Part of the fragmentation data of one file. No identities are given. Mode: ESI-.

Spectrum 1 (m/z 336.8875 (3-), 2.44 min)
74.0235(38)
78.9578(766)
80.9640(42)
89.0203(69)
92.9269(71)
94.9242(45)
96.9210(47)
96.9589(508)
96.9681(999)
116.9272(212)
128.0346(53)
139.0870(77)
143.0452(59)
164.0711(41)
171.0764(61)
175.0502(41)
180.9067(76)
183.0760(190)
198.0306(48)
198.9165(519)
216.9274(291)
217.0626(73)
218.8763(52)
255.2326(431)
280.8569(41)
282.8532(48)
300.8655(373)
301.0836(75)

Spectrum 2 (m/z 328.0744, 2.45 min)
59.0127(31)
78.9577(604)
92.9269(59)
96.9681(999)
128.0346(34)
129.0549(54)
134.0457(221)
135.0493(33)
150.0157(42)
167.0441(40)
181.0578(70)
208.1134(147)
221.0546(34)
238.0816(41)
292.8120(38)
309.8154(59)
324.7984(48)

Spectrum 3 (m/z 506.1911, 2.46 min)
78.9577(387)
128.0346(38)
134.0457(110)
143.0451(53)
158.9250(999)
176.9349(90)
238.8919(43)
272.9575(85)
280.8617(36)
408.0121(112)
426.0258(46)

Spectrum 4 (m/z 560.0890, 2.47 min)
78.9576(418)
92.9269(53)
94.9242(51)
96.9589(108)
96.9681(116)
116.9270(47)
128.0343(170)
134.0457(68)
158.9251(62)
224.0953(84)
230.8566(77)
289.0812(409)
290.0877(50)
292.8108(472)
293.0756(66)
293.8149(104)
309.8102(387)
310.8194(330)
311.8165(51)
324.7984(999)
325.7997(210)
326.8062(75)
333.0716(518)
342.8079(47)
400.1132(103)
440.1305(56)
444.1022(174)
462.1134(275)

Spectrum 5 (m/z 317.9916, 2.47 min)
59.0127(116)
72.0077(31)
78.9578(766)
92.9270(70)
94.9244(56)
96.9589(144)
96.9682(999)
116.9269(65)
125.0339(36)
128.0346(42)
134.0457(45)
181.0043(59)
197.8931(41)
198.0309(125)
237.0911(55)
260.8901(70)

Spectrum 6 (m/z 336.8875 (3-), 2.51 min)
78.9577(864)
89.0196(98)
92.9269(64)
96.9210(60)
96.9589(431)
96.9681(999)
114.9331(33)
116.9270(179)
128.0346(62)
143.0452(43)
180.9068(59)
183.0759(39)
194.9380(48)
198.0336(37)
198.9161(569)
216.9305(270)
218.8763(42)
229.9555(32)
230.9620(38)
255.2319(558)
274.9833(33)
278.8566(36)
280.8569(34)
282.8532(76)
300.8648(405)
301.0836(41)
318.8734(47)
336.8830(35)

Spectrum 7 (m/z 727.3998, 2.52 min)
71.0125(39)
78.9577(999)
88.0392(69)
96.9680(141)
115.0018(66)
115.0867(37)
128.0346(43)
132.0278(31)
134.0456(96)
158.9249(120)
272.9587(94)
294.1924(83)
312.2052(61)
339.0779(94)
346.0544(81)
381.0929(95)
408.0081(74)
461.0603(58)

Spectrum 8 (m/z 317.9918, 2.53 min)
59.0128(177)
72.0077(30)
78.9578(878)
94.9232(71)
96.9683(999)
116.9276(101)
125.0339(35)
134.0454(62)
176.9097(31)
181.0065(56)
197.8931(50)
198.0312(124)
237.0925(71)
260.8904(83)

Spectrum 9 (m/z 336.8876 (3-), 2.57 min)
74.0235(32)
78.9578(878)
80.9640(47)
89.0199(82)
92.9269(77)
96.9210(43)
96.9589(484)
96.9681(999)
116.9270(116)
128.0346(61)
134.0457(35)
143.0452(74)
180.9068(68)
194.9380(49)
198.9164(586)
216.8053(34)
216.9300(273)
218.8763(47)
255.2323(615)
276.8627(43)
278.8566(36)
280.8569(51)
282.8532(59)
300.8654(378)
301.0163(43)
336.8830(49)

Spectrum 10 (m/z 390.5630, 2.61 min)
59.0128(52)
78.9577(999)
87.0075(46)
92.9269(66)
96.9681(132)
128.0345(50)
129.0546(47)
134.0457(320)
158.9249(371)
178.9736(101)
184.0882(35)
198.0667(55)
212.0820(299)
241.0715(219)
255.0871(428)
256.0915(43)
265.0711(48)
272.9582(52)
283.0820(39)
328.0445(58)
346.0527(62)

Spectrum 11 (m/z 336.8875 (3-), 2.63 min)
74.0235(31)
78.9578(790)
80.9640(43)
89.0203(62)
92.9269(71)
96.9210(51)
96.9589(461)
96.9681(999)
116.9270(86)
128.0331(43)
129.0547(38)
180.9068(57)
194.9351(43)
198.9166(590)
216.9272(245)
216.9768(35)
218.8763(60)
230.9583(47)
255.2325(709)
274.9833(37)
278.8566(40)
280.8569(60)
282.8532(43)
292.8118(31)
300.8653(414)
301.0107(38)
318.8734(37)
336.8830(53)

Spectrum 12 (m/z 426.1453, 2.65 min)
78.9578(999)
96.9681(36)
129.0548(90)
134.0458(446)
158.9252(530)
272.9582(66)
328.0461(60)
408.0133(49)

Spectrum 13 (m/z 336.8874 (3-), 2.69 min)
78.9576(820)
80.9640(73)
89.0198(120)
92.9269(64)
94.9232(35)
96.9210(80)
96.9589(473)
96.9681(999)
116.9281(126)
128.0346(36)
134.0474(59)
143.0452(44)
180.9068(62)
194.9380(48)
198.9157(546)
216.9305(243)
217.0248(38)
218.8763(68)
230.9620(49)
254.8954(32)
255.2316(811)
278.8566(65)
280.8569(48)
282.8584(54)
300.1938(36)
300.8642(376)
318.8734(43)
336.8830(70)

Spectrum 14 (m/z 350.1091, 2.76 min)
59.0127(46)
78.9576(175)
87.0073(999)
92.9267(81)
94.9242(31)
96.9690(68)
98.0596(153)
116.9283(41)
130.0616(77)
170.0450(91)
186.0556(38)
186.8646(42)
301.0051(30)

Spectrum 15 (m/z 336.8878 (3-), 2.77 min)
78.9577(864)
80.9640(42)
89.0203(101)
92.9269(74)
94.9242(55)
96.9210(40)
96.9589(389)
96.9681(999)
116.9271(123)
128.0346(39)
130.0871(35)
134.0457(51)
143.0452(70)
180.9068(65)
194.9380(71)
198.9161(502)
216.9300(242)
218.8763(81)
230.9620(43)
255.2322(887)
278.8566(34)
280.8569(50)
282.8532(80)
300.1938(39)
300.8652(311)
301.0107(37)
318.8734(36)
336.8830(43)

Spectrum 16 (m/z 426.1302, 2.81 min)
78.9577(999)
96.9681(34)
134.0457(441)
158.9250(541)
272.9578(68)
328.0448(65)
408.0128(47)

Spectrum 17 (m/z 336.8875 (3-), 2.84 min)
78.9579(865)
80.9632(36)
89.0203(50)
92.9269(44)
96.9210(46)
96.9589(404)
96.9681(999)
114.9331(48)
116.9273(179)
128.0331(78)
134.0457(45)
143.0452(66)
180.9068(63)
194.9351(60)
198.9167(530)
210.0875(35)
216.9270(261)
218.8763(75)
230.9583(37)
255.2327(884)
255.2628(55)
272.0888(30)
276.8627(37)
282.8532(30)
300.8650(359)

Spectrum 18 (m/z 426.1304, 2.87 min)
78.9577(999)
96.9680(38)
134.0457(432)
158.9249(557)
272.9577(73)
328.0452(74)
408.0124(51)

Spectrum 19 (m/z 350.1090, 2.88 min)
59.0127(43)
78.9575(198)
87.0073(999)
92.9269(45)
96.9680(62)
98.0596(152)
100.0396(38)
113.0350(77)
116.9270(44)
128.0346(31)
170.0449(76)

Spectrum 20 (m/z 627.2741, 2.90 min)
73.0393(75)
78.9578(999)
96.9681(189)
99.0185(75)
111.0188(90)
128.0331(148)
134.0457(89)
136.0386(83)
170.0934(267)
180.9068(76)
198.9161(130)
217.0042(69)
226.1586(72)
240.9273(219)
280.8627(417)
284.1035(73)
301.0219(101)
301.1341(158)
312.9485(76)
324.7986(105)
336.8830(112)
381.9727(92)
394.8895(121)
402.0015(123)
506.9238(144)
529.9445(393)

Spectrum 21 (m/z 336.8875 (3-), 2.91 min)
74.0235(34)
78.9577(698)
79.9560(35)
80.9640(51)
89.0203(51)
92.9269(43)
96.9210(64)
96.9589(356)
96.9681(750)
111.0188(33)
116.9271(152)
128.0346(74)
134.0457(52)
143.0452(52)
180.9068(50)
194.9380(56)
198.9161(404)
216.9278(207)
218.8763(88)
229.9555(31)
255.2321(999)
276.8330(35)
282.8532(42)
300.8650(308)
318.8245(31)
318.8734(41)
336.8830(48)
533.2845(34)

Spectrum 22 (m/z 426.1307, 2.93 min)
78.9577(999)
96.9681(38)
134.0457(441)
158.9250(559)
272.9577(75)
328.0452(71)
408.0124(52)

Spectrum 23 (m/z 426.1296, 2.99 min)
78.9577(999)
96.9681(40)
134.0457(444)
158.9249(553)
272.9577(73)
328.0447(66)
408.0121(53)

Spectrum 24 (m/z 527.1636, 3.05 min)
78.9577(601)
79.9565(88)
96.9681(108)
128.0346(56)
134.0457(245)
143.0452(35)
158.9250(485)
176.9350(36)
180.9068(77)
193.0640(999)
210.9992(50)
272.9581(71)
280.8619(30)
294.9367(127)
301.0163(47)
312.9485(38)
408.0125(32)
429.9904(197)
449.1903(206)
450.1926(32)

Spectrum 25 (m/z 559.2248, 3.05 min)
78.9579(57)
128.0348(180)
292.8116(452)
309.8105(378)
310.8198(210)
324.7986(999)

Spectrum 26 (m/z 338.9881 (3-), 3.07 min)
74.0235(73)
78.9578(925)
80.9640(70)
86.0235(40)
92.9269(200)
96.9589(128)
96.9683(999)
99.0544(50)
116.9271(604)
116.9704(40)
117.9269(42)
128.0349(215)
134.0457(56)
138.9795(52)
143.0342(37)
143.0455(288)
158.9251(83)
176.9350(108)
191.0101(42)
196.8690(43)
218.8658(70)
241.0122(249)
241.1161(63)
254.0761(43)
256.2376(147)
272.0888(65)
320.8262(95)
338.9836(62)

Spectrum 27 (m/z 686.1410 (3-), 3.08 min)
143.0452(121)
158.9230(407)
181.0270(128)
198.9161(118)
211.0025(155)
262.9084(186)
272.9533(286)
301.0051(130)
339.0781(999)
346.0568(613)
357.0846(216)
406.2224(132)
408.0125(446)
419.0444(653)
467.3192(149)
517.7415(127)
528.2047(121)
686.1319(835)

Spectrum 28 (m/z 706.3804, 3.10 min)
75.9593(254)
78.9577(999)
89.9408(250)
96.0076(633)
96.9681(468)
113.0350(539)
119.0484(546)
127.0496(390)
128.0331(778)
144.1127(351)
169.0976(449)
195.0754(483)
205.0981(512)
208.1301(301)
226.1184(329)
282.1956(317)
300.2050(354)
300.9995(637)
301.0387(576)
312.3729(299)
403.9467(323)
456.3461(334)
702.2869(326)

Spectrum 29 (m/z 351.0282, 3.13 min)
59.0127(52)
78.9576(265)
79.9568(57)
80.9640(59)
87.0073(848)
88.0110(38)
92.9269(54)
94.9242(40)
96.9588(152)
96.9680(159)
98.0595(146)
116.9268(83)
170.0449(96)
186.8646(46)
231.0412(32)
231.0672(999)
232.0739(52)

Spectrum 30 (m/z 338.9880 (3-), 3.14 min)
74.0235(54)
78.9578(845)
80.9640(66)
92.9270(184)
96.9592(211)
96.9683(999)
99.0555(43)
116.9271(601)
116.9718(58)
117.9269(52)
128.0346(226)
143.0454(308)
158.9229(73)
176.9350(85)
179.0457(71)
183.0121(43)
210.0875(51)
218.8693(96)
241.0117(244)
241.1201(48)
255.2322(57)
256.2334(130)
272.0888(66)
280.8518(78)
284.9742(54)
301.0163(57)
320.8262(91)
338.9902(65)

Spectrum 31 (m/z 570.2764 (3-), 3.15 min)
127.0496(354)
128.0347(308)
130.0871(127)
143.0452(308)
152.9946(134)
158.9251(145)
165.1025(192)
208.1074(353)
209.0940(173)
226.1184(190)
241.8573(123)
271.1757(200)
280.8576(268)
294.1935(187)
301.1902(142)
305.1633(279)
312.2010(226)
323.1709(172)
328.0528(153)
341.1853(730)
344.8474(212)
394.8889(277)
408.0125(203)
449.9764(613)
551.9261(999)
552.2727(199)
552.9142(128)
581.3802(192)

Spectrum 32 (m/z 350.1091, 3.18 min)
59.0127(42)
78.9575(224)
79.9568(49)
80.9640(49)
87.0073(999)
92.9269(35)
96.9589(121)
96.9678(117)
98.0595(164)
116.9270(45)
170.0458(116)
186.8646(32)
231.0707(946)
301.0275(46)

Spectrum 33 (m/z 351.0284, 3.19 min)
78.9579(120)
79.9564(35)
87.0076(325)
96.9589(92)
96.9681(95)
98.0600(54)
231.0676(999)
232.0735(50)

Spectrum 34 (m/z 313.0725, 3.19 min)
59.0128(43)
78.9579(232)
79.9564(41)
89.0231(42)
91.0213(71)
96.9684(51)
231.0676(999)
232.0741(59)

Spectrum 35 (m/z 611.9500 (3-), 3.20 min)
127.0496(108)
128.0343(774)
134.0457(116)
142.0489(449)
143.0448(728)
160.0058(278)
179.0457(224)
208.1075(119)
210.0875(216)
254.0765(269)
265.1652(139)
272.0882(626)
280.8619(101)
283.1748(493)
288.0669(126)
290.0881(520)
304.0612(131)
306.0739(999)
307.0831(140)
338.1678(151)
344.8543(114)
394.8895(150)
449.9770(305)
551.3126(109)
551.9240(548)
569.9358(354)
934.4594(300)
935.4761(120)

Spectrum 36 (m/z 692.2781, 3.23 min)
78.9577(695)
88.0394(999)
96.0076(430)
96.9681(723)
97.0399(344)
128.0346(652)
129.1019(432)
134.0457(403)
138.0380(263)
145.0965(791)
169.0976(336)
232.1080(944)
326.1729(679)
539.2705(479)

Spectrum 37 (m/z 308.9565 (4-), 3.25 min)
87.0074(999)
88.0110(51)
92.9269(38)
96.9590(72)
96.9679(64)
98.0597(135)
116.9270(62)
128.0346(33)
134.0455(328)
143.0452(41)
170.0454(203)
188.8647(87)
190.8599(48)
199.8500(37)
211.0022(69)
230.8528(45)
247.8573(55)
248.8664(37)
271.8577(51)
272.8662(48)
290.8157(34)
292.8112(102)
310.8195(66)
324.7985(134)
347.8993(47)
423.8448(50)
478.9299(234)
558.8939(49)

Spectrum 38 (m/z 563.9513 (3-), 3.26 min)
116.9270(48)
128.0345(256)
134.0457(50)
138.9795(48)
143.0452(110)
146.0449(79)
158.9242(193)
174.9781(48)
176.9350(76)
211.0025(81)
211.1215(166)
217.0111(50)
229.1304(113)
241.0116(150)
272.0888(76)
272.9581(78)
280.0200(48)
280.8627(176)
282.0379(99)
301.0051(50)
306.0746(73)
320.9805(56)
323.0271(847)
384.9877(51)
394.8895(120)
527.9301(243)
545.9456(999)
546.9473(84)

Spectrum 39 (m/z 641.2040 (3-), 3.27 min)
134.0457(194)
138.0554(79)
143.0452(96)
170.0437(352)
230.8566(181)
272.0792(122)
292.8118(163)
301.0219(137)
309.8105(289)
324.7986(179)
332.8064(783)
349.8028(999)
350.8084(302)
364.9035(106)
367.8168(92)
374.8140(148)
386.8842(153)
387.8171(143)
421.8287(126)
445.8254(172)
448.8440(391)
466.8549(433)
478.9322(411)
502.6385(83)
580.8867(387)

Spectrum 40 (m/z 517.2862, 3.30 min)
59.0127(999)
78.9578(118)
96.9681(44)
127.0496(30)
128.0346(43)
143.0452(49)
229.1341(31)

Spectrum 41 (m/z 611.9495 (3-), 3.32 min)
127.0496(128)
128.0343(733)
134.0457(138)
141.0659(98)
143.0452(694)
153.0657(117)
160.0056(283)
177.0311(71)
179.0457(232)
186.1237(70)
210.0867(299)
254.0751(381)
272.0888(672)
273.0938(71)
280.8619(119)
288.0669(97)
304.0612(126)
306.0743(999)
307.0773(81)
320.8509(91)
328.0592(87)
380.8052(71)
385.2555(108)
394.8895(158)
449.9793(345)
551.9269(579)
569.9358(443)
1012.5109(73)

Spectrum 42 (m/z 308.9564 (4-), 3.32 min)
87.0075(999)
88.0110(32)
92.9269(42)
96.9589(44)
96.9681(65)
98.0598(126)
101.0232(31)
116.9270(39)
128.0346(38)
134.0457(319)
143.0452(34)
144.9577(31)
170.0455(189)
188.8670(98)
190.8599(42)
211.0002(74)
230.8532(61)
247.8580(51)
271.8577(50)
272.8662(36)
292.8114(84)
310.8199(50)
324.7987(136)
352.8345(30)
423.8448(44)
478.9294(270)
479.9324(39)
558.8929(55)

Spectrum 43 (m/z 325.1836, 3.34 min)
59.0128(130)
78.9579(222)
80.9640(38)
92.9269(53)
96.9593(85)
96.9681(57)
116.9268(77)
134.0459(999)
152.9946(45)
183.0115(145)
266.0901(33)
325.1823(709)

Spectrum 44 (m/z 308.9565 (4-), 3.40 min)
87.0074(999)
88.0110(34)
96.9589(49)
96.9685(68)
98.0597(127)
116.9271(62)
128.0346(39)
134.0456(327)
134.8927(35)
143.0453(61)
170.0456(247)
188.8665(87)
190.8599(34)
199.8500(38)
210.9992(68)
230.8524(53)
247.8580(37)
271.8578(53)
272.8662(34)
290.8157(37)
292.8119(108)
310.8199(42)
324.7982(122)
347.8993(43)
423.8416(63)
478.9301(228)
479.9324(45)
558.8939(49)

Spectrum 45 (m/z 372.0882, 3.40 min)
59.0124(95)
78.9576(534)
79.9560(36)
96.9680(999)
116.9266(106)
130.0854(36)
134.0457(54)
162.8372(41)
169.0975(49)
196.1323(607)
196.1533(35)
223.1082(43)
240.1222(228)
268.0674(52)
274.1129(123)
312.0590(34)

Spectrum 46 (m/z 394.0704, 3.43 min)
59.0127(77)
61.9876(47)
78.9578(541)
87.0074(254)
88.0110(63)
96.9589(780)
96.9681(237)
113.9253(43)
114.9318(31)
116.9270(116)
134.0457(35)
143.0452(30)
169.0858(35)
170.0458(31)
196.1326(247)
216.8224(31)
218.1169(521)
219.1163(40)
250.1060(60)
252.1052(999)
253.1050(58)
280.8619(50)
294.0637(54)
296.0937(947)
297.0967(67)
301.0107(78)

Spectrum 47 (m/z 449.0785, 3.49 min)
78.9578(126)
82.0157(30)
83.0243(45)
91.0545(216)
96.9589(153)
96.9678(32)
97.9308(30)
98.0231(41)
113.9256(51)
117.0329(35)
128.0534(39)
137.0699(126)
158.0597(35)
229.1341(999)
230.1351(67)
273.1233(52)
285.1045(34)
307.1122(79)
345.0601(38)

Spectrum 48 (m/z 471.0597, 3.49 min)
78.9580(108)
82.0161(42)
83.0235(39)
91.0537(195)
96.9589(191)
96.9681(115)
98.0232(52)
128.0346(31)
137.0702(155)
158.0597(31)
171.1004(46)
229.1341(999)
230.1360(73)
273.1232(36)
285.1037(199)
307.1150(40)
329.0949(179)

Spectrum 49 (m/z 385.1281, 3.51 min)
78.9577(56)
79.9560(564)
80.9640(49)
106.9797(73)
149.0089(105)
165.0410(177)
219.0812(138)
237.0913(191)
385.1255(999)

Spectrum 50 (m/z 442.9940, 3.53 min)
78.9576(999)
96.9589(31)
96.9681(37)
111.0188(32)
112.9357(32)
116.9270(36)
124.8750(821)
125.8832(75)
128.0346(35)
130.0871(30)
150.0413(186)
151.0428(37)
158.9249(361)
199.9920(100)
229.1341(47)
319.0385(59)
385.1249(52)

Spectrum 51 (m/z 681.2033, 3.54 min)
78.9577(60)
82.0159(36)
83.0234(76)
87.0074(38)
91.0536(236)
96.9681(59)
116.9283(33)
117.0329(31)
128.0331(53)
137.0701(124)
158.0597(33)
229.1343(999)
230.1353(93)
255.0747(53)
285.1040(407)
286.1086(36)
301.0331(47)
329.0960(338)
330.0971(35)

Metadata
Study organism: Rattus norvegicus
MS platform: Thermo Q Exactive HF-X Orbitrap
Run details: method: negative ion mode, reversed phase HSS T3; chromatography: Reversed phase; ACQUITY UPLC HSS T3 (100 x 2.1mm,1.8um); material: Rat H9C2 cell line
Dataset: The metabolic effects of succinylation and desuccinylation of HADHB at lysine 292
